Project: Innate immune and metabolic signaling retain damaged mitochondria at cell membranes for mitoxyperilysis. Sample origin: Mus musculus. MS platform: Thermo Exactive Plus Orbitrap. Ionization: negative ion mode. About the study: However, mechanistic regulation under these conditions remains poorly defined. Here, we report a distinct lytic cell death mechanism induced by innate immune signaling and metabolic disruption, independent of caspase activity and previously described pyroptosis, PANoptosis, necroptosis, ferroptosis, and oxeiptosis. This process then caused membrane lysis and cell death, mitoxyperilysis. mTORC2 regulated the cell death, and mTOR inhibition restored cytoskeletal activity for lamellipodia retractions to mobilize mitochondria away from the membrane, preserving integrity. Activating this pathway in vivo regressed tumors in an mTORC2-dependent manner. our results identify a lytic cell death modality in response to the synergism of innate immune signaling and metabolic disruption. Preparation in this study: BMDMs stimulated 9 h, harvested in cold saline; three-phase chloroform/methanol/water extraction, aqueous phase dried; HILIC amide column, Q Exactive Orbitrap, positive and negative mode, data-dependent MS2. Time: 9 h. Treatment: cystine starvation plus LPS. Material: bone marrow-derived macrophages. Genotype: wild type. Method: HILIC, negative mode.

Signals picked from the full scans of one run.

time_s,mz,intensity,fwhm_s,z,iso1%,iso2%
629,799.4915,5.8e4,19,1,65,-
629,685.5283,5.3e4,10,-,-,-
629,276.0043,4.8e4,63,-,-,-
629,127.0166,4.4e4,32,-,-,-
631,687.5435,1.0e6,12,1,45,10
631,73.0291,8.8e5,187,-,-,-
631,723.5232,6.6e5,12,1,39,30
631,202.1084,2.4e5,19,-,-,-
631,747.5669,2.3e5,15,1,50,-
631,281.2481,1.1e5,17,-,-,-
631,206.0820,1.0e5,17,-,-,-
631,384.1329,5.1e4,10,-,-,-
631,673.5283,3.8e4,10,-,-,-
634,103.0400,9.2e5,20,1,3,-
634,733.5520,3.1e5,10,1,44,-
634,169.9917,2.5e5,15,-,-,-
634,659.5131,1.2e5,17,-,-,-
634,231.0805,1.2e5,17,-,-,-
634,348.1562,1.0e5,17,-,-,-
634,767.4675,9.3e4,10,-,-,-
634,342.2000,5.1e4,160,-,-,-
634,281.1027,4.8e4,15,-,-,-
636,71.0134,6.8e5,12,-,-,-
636,448.3064,6.7e5,12,1,26,-
636,374.1752,2.5e5,15,-,-,-
636,410.1519,2.1e5,15,-,-,-
636,236.0926,1.4e5,15,-,-,-
636,484.2831,9.4e4,12,-,-,-
636,301.1070,8.3e4,39,-,-,-
636,424.1037,7.7e4,10,-,-,-
636,412.1488,7.6e4,12,-,-,-
636,619.3379,5.4e4,24,-,-,-
636,260.1531,4.5e4,32,-,-,-
639,255.2326,4.3e5,160,1,17,-
639,251.0921,3.1e5,12,1,14,-
639,323.1068,9.7e4,37,-,-,-
639,470.2804,8.7e4,10,-,-,-
639,297.0678,8.3e4,12,-,-,-
639,171.1025,6.6e4,107,-,-,-
639,520.3763,4.4e4,12,-,-,-
641,492.3452,2.2e5,15,1,29,-
641,372.2139,7.6e4,10,-,-,-
641,172.0979,6.6e4,24,-,-,-
644,406.1980,2.1e5,15,1,28,20
644,896.5916,1.5e5,12,1,62,35
644,442.1747,1.4e5,17,-,-,-
644,542.3371,1.0e5,10,-,-,-
644,832.5157,8.6e4,22,-,-,-
644,219.0871,7.3e4,15,-,-,-
644,329.1901,7.1e4,34,-,-,-
644,225.7956,6.9e4,15,-,-,-
644,444.1718,5.3e4,12,-,-,-
644,845.6347,4.3e4,12,-,-,-
644,660.5166,4.3e4,15,-,-,-
646,834.5312,1.0e6,20,-,-,-
646,847.6505,2.9e5,17,1,53,32
646,449.2037,2.8e5,12,1,22,-
646,819.6175,1.2e5,12,1,57,-
646,440.1824,9.4e4,12,-,-,-
646,246.0437,5.2e4,24,-,-,-
648,836.5495,5.8e5,22,1,53,20
648,190.0370,5.1e5,32,1,5,-
648,808.5163,2.1e5,17,1,50,-
648,821.6332,1.4e5,20,1,37,22
648,895.5739,1.3e5,12,-,-,-
648,806.5004,1.1e5,12,-,-,-
648,164.8393,9.1e4,20,-,-,-
648,485.1802,7.1e4,12,-,-,-
648,871.6949,6.0e4,17,-,-,-
648,93.0344,4.6e4,92,-,-,-
651,869.5587,3.7e5,15,1,45,-
651,871.5743,1.9e5,17,1,48,-
651,766.5747,1.8e5,12,-,-,-
651,782.5005,1.5e5,19,1,40,-
651,227.0130,1.1e5,17,-,-,-
651,867.5431,1.1e5,12,-,-,-
651,697.3593,8.9e4,15,-,-,-
651,789.6143,8.7e4,12,-,-,-
651,793.6024,6.3e4,15,-,-,-
651,242.1031,5.9e4,32,-,-,-
651,227.2014,5.9e4,90,-,-,-
651,245.0928,4.3e4,15,-,-,-
653,249.0626,6.1e5,44,1,11,-
653,514.3062,5.5e5,10,-,-,-
653,785.5196,1.6e5,19,-,-,-
653,843.5434,1.3e5,15,1,43,-
653,522.2724,1.2e5,10,-,-,-
653,751.5561,1.1e5,12,-,-,-
653,101.0607,9.8e4,141,-,-,-
653,298.0696,9.1e4,34,-,-,-
653,74.0244,8.3e4,20,-,-,-
653,228.0431,8.1e4,20,-,-,-
653,586.3643,7.7e4,10,-,-,-
653,115.0764,5.8e4,151,-,-,-
653,897.5538,5.0e4,12,-,-,-
653,245.1390,4.2e4,19,-,-,-
653,798.5305,3.9e4,17,-,-,-
656,687.5441,4.9e5,12,1,38,-
656,795.4983,3.4e5,12,1,43,70
656,293.1140,3.0e5,12,-,-,-
